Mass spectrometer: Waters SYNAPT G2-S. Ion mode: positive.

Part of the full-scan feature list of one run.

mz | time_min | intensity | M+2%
152.056 | 4.88 | 2.0e2 | -
170.094 | 4.88 | 1.6e2 | -
138.988 | 4.88 | 1.5e2 | -
250.901 | 4.88 | 1.4e2 | -
125.986 | 4.88 | 3.0e2 | -
134.942 | 4.88 | 1.8e2 | -
137.964 | 4.89 | 3.0e2 | -
213.887 | 4.89 | 2.2e2 | -
135.992 | 4.89 | 1.8e2 | -
131.949 | 4.89 | 1.6e2 | -
125.107 | 4.89 | 1.0e2 | -
184.992 | 4.89 | 9.9e1 | -
116.974 | 4.90 | 2.8e2 | -
70.942 | 4.90 | 1.4e2 | -
277.445 | 4.90 | 1.0e2 | -
218.108 | 4.90 | 2.3e2 | -
219.896 | 4.90 | 1.5e2 | -
236.941 | 4.90 | 1.2e2 | -
130.966 | 4.90 | 2.5e2 | -
222.959 | 4.90 | 1.6e2 | -
245.894 | 4.90 | 1.2e2 | -
109.970 | 4.90 | 1.1e2 | -
94.965 | 4.91 | 3.3e2 | -
167.916 | 4.91 | 2.2e2 | -
95.973 | 4.91 | 1.8e2 | -
191.141 | 4.91 | 1.6e2 | -
152.979 | 4.91 | 1.5e2 | -
192.941 | 4.91 | 1.2e2 | -
144.981 | 4.91 | 1.1e2 | -
142.961 | 4.91 | 2.1e2 | -
137.962 | 4.91 | 2.1e2 | -
225.913 | 4.91 | 9.8e1 | -
209.980 | 4.91 | 7.4e1 | -
89.940 | 4.92 | 2.6e2 | -
347.815 | 4.92 | 2.6e2 | -
209.930 | 4.92 | 2.5e2 | -
233.078 | 4.92 | 2.1e2 | -
262.857 | 4.92 | 1.8e2 | -
199.181 | 4.92 | 1.5e2 | -
187.092 | 4.92 | 1.2e2 | -
179.066 | 4.92 | 5.8e1 | -
149.023 | 4.92 | 1.7e2 | -
115.963 | 4.92 | 1.6e2 | -
193.928 | 4.93 | 3.4e2 | -
94.967 | 4.93 | 2.6e2 | -
170.095 | 4.93 | 2.2e2 | -
307.854 | 4.93 | 1.7e2 | -
117.934 | 4.93 | 1.2e2 | -
223.905 | 4.93 | 1.5e2 | -
90.976 | 4.93 | 9.7e1 | -
190.933 | 4.94 | 4.2e2 | -
151.925 | 4.94 | 2.5e2 | -
144.081 | 4.94 | 2.3e2 | -
127.955 | 4.94 | 1.7e2 | -
114.963 | 4.94 | 1.6e2 | -
136.921 | 4.94 | 1.2e2 | -
88.014 | 4.94 | 8.1e1 | -
194.117 | 4.95 | 3.9e2 | -
112.955 | 4.95 | 2.7e2 | -
170.977 | 4.95 | 1.9e2 | -
214.915 | 4.95 | 2.3e2 | -
140.962 | 4.95 | 1.7e2 | -
98.985 | 4.95 | 1.5e2 | -
133.085 | 4.95 | 1.4e2 | -
161.013 | 4.95 | 1.4e2 | -
131.949 | 4.95 | 1.3e2 | -
139.963 | 4.96 | 1.7e2 | -
182.189 | 4.96 | 1.3e2 | -
218.110 | 4.96 | 1.2e2 | -
127.980 | 4.97 | 2.4e2 | -
192.937 | 4.97 | 1.9e2 | -
280.097 | 4.97 | 4.6e2 | -
173.048 | 4.97 | 2.1e2 | -
104.010 | 4.97 | 1.8e2 | -
138.990 | 4.97 | 1.5e2 | -
194.938 | 4.97 | 9.7e1 | -
130.007 | 4.97 | 9.6e1 | -
138.972 | 4.97 | 1.4e2 | -
285.884 | 4.97 | 7.6e1 | -
128.972 | 4.97 | 6.4e1 | -
241.884 | 4.98 | 3.3e2 | -
101.939 | 4.98 | 2.0e2 | -
214.917 | 4.98 | 3.7e2 | -
201.886 | 4.98 | 2.0e2 | -
218.926 | 4.98 | 1.8e2 | -
279.865 | 4.98 | 1.7e2 | -
145.036 | 4.98 | 1.6e2 | -
195.123 | 4.98 | 1.5e2 | -
143.980 | 4.98 | 1.3e2 | -
140.068 | 4.98 | 1.0e2 | -
195.121 | 4.99 | 2.9e2 | -
208.942 | 4.99 | 1.7e2 | -
126.077 | 4.99 | 1.6e2 | -
553.095 | 4.99 | 1.5e2 | -
222.960 | 4.99 | 1.1e2 | -
104.008 | 5.00 | 3.6e2 | -
124.956 | 5.00 | 2.0e2 | -
111.968 | 5.01 | 2.7e2 | -
233.077 | 5.01 | 1.3e2 | -
142.966 | 5.02 | 2.9e2 | -
184.885 | 5.02 | 2.3e2 | -
92.966 | 5.02 | 1.8e2 | -
411.019 | 5.02 | 1.2e2 | -
429.234 | 5.02 | 1.1e2 | -
103.956 | 5.03 | 2.0e2 | -
217.858 | 5.03 | 1.5e2 | -
115.006 | 5.03 | 1.3e2 | -
93.975 | 5.03 | 1.2e2 | -
219.935 | 5.03 | 1.0e2 | -
309.854 | 5.03 | 5.9e1 | -
309.934 | 5.03 | 2.2e2 | -
201.888 | 5.03 | 1.7e2 | -
166.958 | 5.03 | 1.3e2 | -
268.910 | 5.06 | 4.1e2 | -
196.912 | 5.06 | 1.3e2 | -
114.970 | 5.07 | 4.2e2 | -
171.148 | 5.08 | 3.6e2 | -
116.975 | 5.08 | 2.5e2 | -
150.914 | 5.08 | 1.6e2 | -
192.939 | 5.08 | 1.6e2 | -
246.864 | 5.08 | 1.4e2 | -
114.091 | 5.08 | 1.3e2 | -
101.965 | 5.08 | 1.1e2 | -
263.862 | 5.08 | 7.6e1 | -
141.983 | 5.09 | 3.3e2 | -
143.959 | 5.09 | 2.0e2 | -
218.929 | 5.09 | 1.5e2 | -
235.023 | 5.10 | 1.2e2 | -
230.891 | 5.10 | 3.0e2 | -
268.906 | 5.10 | 2.4e2 | -
209.979 | 5.10 | 1.8e2 | -
131.950 | 5.10 | 1.8e2 | -
141.002 | 5.10 | 1.6e2 | -
182.963 | 5.11 | 2.4e2 | -
210.929 | 5.11 | 2.2e2 | -
218.109 | 5.11 | 1.7e2 | -
134.941 | 5.11 | 1.3e2 | -
185.894 | 5.11 | 1.2e2 | -
246.859 | 5.11 | 1.6e2 | -
140.967 | 5.11 | 1.2e2 | -
202.895 | 5.11 | 8.1e1 | -
158.961 | 5.12 | 2.2e2 | -
213.888 | 5.12 | 1.6e2 | -
245.893 | 5.12 | 1.5e2 | -
167.915 | 5.12 | 1.4e2 | -
239.146 | 5.12 | 1.1e2 | -
97.991 | 5.12 | 8.9e1 | -
156.981 | 5.12 | 8.1e1 | -
111.968 | 5.12 | 3.6e2 | -
156.042 | 5.12 | 3.0e2 | -
95.974 | 5.12 | 2.4e2 | -
301.074 | 5.12 | 1.9e2 | -
163.039 | 5.13 | 1.6e2 | -
118.086 | 5.13 | 1.3e2 | -
179.916 | 5.13 | 1.3e2 | -
790.334 | 5.13 | 1.2e2 | -
105.034 | 5.13 | 9.6e1 | -
191.940 | 5.14 | 3.9e2 | -
214.916 | 5.14 | 3.2e2 | -
149.023 | 5.14 | 2.1e2 | -
161.012 | 5.14 | 2.0e2 | -
138.971 | 5.14 | 1.5e2 | -
135.990 | 5.14 | 1.4e2 | -
262.856 | 5.15 | 1.8e2 | -
90.976 | 5.15 | 1.6e2 | -
156.890 | 5.15 | 9.2e1 | -
222.958 | 5.16 | 2.1e2 | -
223.907 | 5.16 | 1.8e2 | -
625.134 | 5.16 | 1.5e2 | -
78.998 | 5.16 | 1.5e2 | -
173.870 | 5.16 | 8.4e1 | -
183.111 | 5.17 | 2.2e2 | -
126.973 | 5.18 | 3.4e2 | -
428.035 | 5.18 | 3.0e2 | -
142.962 | 5.18 | 2.6e2 | -
97.961 | 5.18 | 2.3e2 | -
140.967 | 5.18 | 1.8e2 | -
103.955 | 5.18 | 1.5e2 | -
155.002 | 5.18 | 1.1e2 | -
104.009 | 5.19 | 4.4e2 | -
158.085 | 5.19 | 1.6e2 | -
413.266 | 5.19 | 1.3e2 | -
161.094 | 5.19 | 1.2e2 | -
136.932 | 5.19 | 3.0e2 | -
99.969 | 5.20 | 2.9e2 | -
218.866 | 5.20 | 2.7e2 | -
138.963 | 5.20 | 2.1e2 | -
192.940 | 5.21 | 2.9e2 | -
268.913 | 5.21 | 2.2e2 | -
101.965 | 5.22 | 2.1e2 | -
229.140 | 5.22 | 1.5e2 | -
114.966 | 5.23 | 2.3e2 | -
135.993 | 5.23 | 2.2e2 | -
187.094 | 5.23 | 1.5e2 | -
145.035 | 5.23 | 1.5e2 | -
201.863 | 5.23 | 1.2e2 | -
132.004 | 5.23 | 1.0e2 | -
110.008 | 5.23 | 9.7e1 | -
241.886 | 5.23 | 2.7e2 | -
173.048 | 5.23 | 2.5e2 | -
171.147 | 5.23 | 2.0e2 | -
158.097 | 5.23 | 1.4e2 | -
236.936 | 5.23 | 1.1e2 | -
309.936 | 5.23 | 7.6e1 | -
127.979 | 5.24 | 2.5e2 | -
197.128 | 5.24 | 2.0e2 | -
279.864 | 5.24 | 2.0e2 | -
170.976 | 5.24 | 2.0e2 | -
209.926 | 5.28 | 3.2e2 | -
115.965 | 5.28 | 1.6e2 | -
201.886 | 5.29 | 2.2e2 | -
223.903 | 5.29 | 1.8e2 | -
258.884 | 5.30 | 2.3e2 | -
199.179 | 5.30 | 1.5e2 | -
277.103 | 5.30 | 1.4e2 | -
262.134 | 5.31 | 1.6e2 | -
181.932 | 5.32 | 3.3e2 | -
141.983 | 5.32 | 3.2e2 | -
140.962 | 5.32 | 1.9e2 | -
161.012 | 5.32 | 1.8e2 | -
86.952 | 5.32 | 8.5e1 | -
100.931 | 5.33 | 1.9e2 | -
262.858 | 5.33 | 1.5e2 | -
103.955 | 5.33 | 1.3e2 | -
177.956 | 5.33 | 1.3e2 | -
89.061 | 5.33 | 1.0e2 | -
307.858 | 5.34 | 2.3e2 | -
413.267 | 5.34 | 1.9e2 | -
130.007 | 5.34 | 1.5e2 | -
150.915 | 5.34 | 1.4e2 | -
261.907 | 5.36 | 1.4e2 | -
90.976 | 5.36 | 1.2e2 | -
140.068 | 5.36 | 1.2e2 | -
279.866 | 5.36 | 1.8e2 | -
118.086 | 5.36 | 1.5e2 | -
112.972 | 5.36 | 1.3e2 | -
131.950 | 5.37 | 2.1e2 | -
223.907 | 5.37 | 1.8e2 | -
246.864 | 5.37 | 1.3e2 | -
141.002 | 5.38 | 1.8e2 | -
88.981 | 5.38 | 1.2e2 | -
145.034 | 5.38 | 1.1e2 | -
281.098 | 5.38 | 9.2e1 | -
173.077 | 5.39 | 4.4e2 | -
153.910 | 5.39 | 1.6e2 | -
347.818 | 5.39 | 1.5e2 | -
184.991 | 5.39 | 1.3e2 | -
130.064 | 5.39 | 1.0e2 | -
285.879 | 5.39 | 8.4e1 | -
140.967 | 5.39 | 6.9e1 | -
199.093 | 5.40 | 1.9e2 | -
151.919 | 5.40 | 1.4e2 | -
135.991 | 5.40 | 1.3e2 | -
144.081 | 5.41 | 4.0e2 | -
236.939 | 5.41 | 2.6e2 | -
213.889 | 5.41 | 2.0e2 | -
145.954 | 5.41 | 1.1e2 | -
138.989 | 5.42 | 1.7e2 | -
222.959 | 5.42 | 1.5e2 | -
133.064 | 5.42 | 1.2e2 | -
168.954 | 5.42 | 1.1e2 | -
301.074 | 5.43 | 2.8e2 | -
688.151 | 5.43 | 1.2e2 | -
309.937 | 5.43 | 1.1e2 | -
277.877 | 5.43 | 8.9e1 | -
136.931 | 5.44 | 4.6e2 | -
95.974 | 5.44 | 1.3e2 | -
115.006 | 5.44 | 1.1e2 | -
309.848 | 5.44 | 8.8e1 | -
182.962 | 5.44 | 3.4e2 | -
171.149 | 5.44 | 3.3e2 | -
239.147 | 5.44 | 3.2e2 | -
98.986 | 5.44 | 2.0e2 | -
98.971 | 5.44 | 1.9e2 | -
215.088 | 5.44 | 1.4e2 | -
55.934 | 5.44 | 1.2e2 | -
156.042 | 5.45 | 3.6e2 | -
230.889 | 5.45 | 3.4e2 | -
428.035 | 5.45 | 2.2e2 | -
116.975 | 5.45 | 1.9e2 | -
135.993 | 5.49 | 1.4e2 | -
200.146 | 5.49 | 1.2e2 | -
93.975 | 5.49 | 1.1e2 | -
192.948 | 5.49 | 3.4e2 | -
184.884 | 5.49 | 2.9e2 | -
236.935 | 5.49 | 2.3e2 | -
279.862 | 5.49 | 2.0e2 | -
152.056 | 5.49 | 1.6e2 | -
218.925 | 5.49 | 1.6e2 | -
247.884 | 5.49 | 1.5e2 | -
101.964 | 5.49 | 1.3e2 | -
140.966 | 5.49 | 1.0e2 | -
138.962 | 5.49 | 8.9e1 | -
218.108 | 5.50 | 1.6e2 | -
179.918 | 5.50 | 1.1e2 | -
258.884 | 5.51 | 2.2e2 | -
167.916 | 5.51 | 1.9e2 | -
218.929 | 5.51 | 1.6e2 | -
194.935 | 5.51 | 9.2e1 | -
131.930 | 5.52 | 2.0e2 | -
201.885 | 5.53 | 2.6e2 | -
126.986 | 5.53 | 1.2e2 | -
136.063 | 5.53 | 1.2e2 | -
209.980 | 5.53 | 1.1e2 | -
92.966 | 5.54 | 1.8e2 | -
246.858 | 5.54 | 1.6e2 | -
223.905 | 5.54 | 1.6e2 | -
328.876 | 5.54 | 1.0e2 | -
191.939 | 5.55 | 3.7e2 | -
241.884 | 5.55 | 3.2e2 | -
137.964 | 5.55 | 2.5e2 | -
149.023 | 5.55 | 2.0e2 | -
158.962 | 5.55 | 1.8e2 | -
218.868 | 5.55 | 1.5e2 | -
89.941 | 5.56 | 2.8e2 | -
184.989 | 5.56 | 1.4e2 | -
112.956 | 5.57 | 4.1e2 | -
215.087 | 5.57 | 2.4e2 | -
217.860 | 5.57 | 1.4e2 | -
197.129 | 5.57 | 1.3e2 | -
279.867 | 5.57 | 1.3e2 | -
413.261 | 5.57 | 1.3e2 | -
115.965 | 5.57 | 1.2e2 | -
144.081 | 5.57 | 3.5e2 | -
195.931 | 5.57 | 1.4e2 | -
201.109 | 5.58 | 1.7e2 | -
140.997 | 5.58 | 1.6e2 | -
112.968 | 5.58 | 1.3e2 | -
163.039 | 5.58 | 1.1e2 | -
130.009 | 5.58 | 9.6e1 | -
97.961 | 5.59 | 1.4e2 | -
688.152 | 5.59 | 1.0e2 | -
173.869 | 5.59 | 6.9e1 | -
103.956 | 5.60 | 1.7e2 | -
152.057 | 5.60 | 8.6e1 | -
194.117 | 5.61 | 3.6e2 | -
95.973 | 5.61 | 1.7e2 | -
211.095 | 5.61 | 1.0e2 | -
117.935 | 5.62 | 1.5e2 | -
219.896 | 5.62 | 1.3e2 | -
134.942 | 5.62 | 1.1e2 | -
122.061 | 5.62 | 1.0e2 | -
290.856 | 5.62 | 8.6e1 | -
283.175 | 5.63 | 2.0e2 | -
429.238 | 5.63 | 1.4e2 | -
109.969 | 5.63 | 1.4e2 | -
158.002 | 5.63 | 1.2e2 | -
201.864 | 5.63 | 8.8e1 | -
115.007 | 5.63 | 6.2e1 | -
102.013 | 5.64 | 3.8e2 | -
179.916 | 5.64 | 2.1e2 | -
116.976 | 5.64 | 2.0e2 | -
194.936 | 5.64 | 1.2e2 | -
301.072 | 5.65 | 2.9e2 | -
241.881 | 5.65 | 2.6e2 | -
201.887 | 5.65 | 2.1e2 | -
145.036 | 5.65 | 1.2e2 | -
231.122 | 5.66 | 1.5e2 | -
166.959 | 5.66 | 1.5e2 | -
246.866 | 5.66 | 2.3e2 | -
155.973 | 5.66 | 9.1e1 | -
335.857 | 5.66 | 6.1e1 | -
127.979 | 5.70 | 2.8e2 | -
111.969 | 5.70 | 2.5e2 | -
307.858 | 5.70 | 2.4e2 | -
223.908 | 5.70 | 1.4e2 | -
250.901 | 5.70 | 8.9e1 | -
151.922 | 5.70 | 4.1e2 | -
142.965 | 5.70 | 3.2e2 | -
208.943 | 5.70 | 3.0e2 | -
143.959 | 5.70 | 2.5e2 | -
218.928 | 5.70 | 2.3e2 | -
170.095 | 5.70 | 1.7e2 | -
163.039 | 5.70 | 1.4e2 | -
136.112 | 5.70 | 1.2e2 | -
296.905 | 5.70 | 8.3e1 | -
173.080 | 5.73 | 3.1e2 | -
309.932 | 5.73 | 1.4e2 | -
140.962 | 5.73 | 1.3e2 | -
130.007 | 5.73 | 1.3e2 | -
158.962 | 5.74 | 1.6e2 | -
624.128 | 5.74 | 1.5e2 | -
195.120 | 5.74 | 1.5e2 | -
90.977 | 5.74 | 1.4e2 | -
156.890 | 5.74 | 1.2e2 | -
281.100 | 5.75 | 8.8e1 | -
191.940 | 5.76 | 4.3e2 | -
136.061 | 5.76 | 3.6e2 | -
218.865 | 5.76 | 1.6e2 | -
241.884 | 5.76 | 3.2e2 | -
172.976 | 5.76 | 3.2e2 | -
118.086 | 5.76 | 1.9e2 | -
55.934 | 5.76 | 1.0e2 | -
190.934 | 5.77 | 3.9e2 | -
209.927 | 5.77 | 3.4e2 | -
97.961 | 5.77 | 1.6e2 | -
138.971 | 5.77 | 1.0e2 | -
262.861 | 5.77 | 8.7e1 | -
283.173 | 5.78 | 2.1e2 | -
245.894 | 5.78 | 1.2e2 | -
